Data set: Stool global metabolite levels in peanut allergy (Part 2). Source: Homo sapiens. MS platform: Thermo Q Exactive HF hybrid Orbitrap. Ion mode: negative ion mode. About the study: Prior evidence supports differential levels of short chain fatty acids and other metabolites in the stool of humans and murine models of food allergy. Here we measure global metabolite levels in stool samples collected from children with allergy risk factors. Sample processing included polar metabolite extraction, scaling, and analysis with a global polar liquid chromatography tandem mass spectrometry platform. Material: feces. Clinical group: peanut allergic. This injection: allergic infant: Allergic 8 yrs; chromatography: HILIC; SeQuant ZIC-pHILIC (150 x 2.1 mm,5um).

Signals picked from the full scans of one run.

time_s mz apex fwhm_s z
8 136.0395 1.1e5 7 -
8 233.1541 1.1e5 14 1
8 157.0862 1.0e5 10 -
8 184.9671 9.8e4 13 -
8 233.1037 9.6e4 5 -
8 140.0344 9.3e4 7 -
8 137.0236 9.2e4 10 -
8 144.0660 8.9e4 9 -
8 148.0430 8.9e4 9 1
8 166.0502 8.8e4 9 -
8 123.0556 8.2e4 5 -
8 125.0236 8.2e4 5 -
8 144.0446 8.0e4 7 -
8 256.2359 7.9e4 15 -
8 156.0657 7.9e4 9 -
8 178.0867 7.9e4 6 -
8 158.0813 7.7e4 12 -
8 119.0340 7.6e4 8 -
8 140.0708 7.6e4 4 -
8 160.0608 7.6e4 8 -
8 128.9797 7.6e4 9 -
8 137.0350 7.4e4 9 -
8 121.0497 7.3e4 7 -
8 113.0347 7.2e4 16 -
8 138.0187 7.0e4 5 -
8 95.0240 6.9e4 5 -
8 99.0442 6.7e4 12 -
8 147.0655 6.6e4 5 -
8 227.2011 6.4e4 11 -
8 104.9991 6.4e4 10 -
8 150.0012 6.1e4 5 -
8 96.0080 5.9e4 5 -
8 165.0550 5.9e4 10 -
8 119.0162 5.8e4 7 -
8 250.1442 5.8e4 10 -
8 183.1131 5.5e4 7 -
8 164.0344 5.3e4 5 -
8 99.0077 5.2e4 5 -
8 172.0972 5.1e4 10 -
8 146.0813 4.9e4 5 -
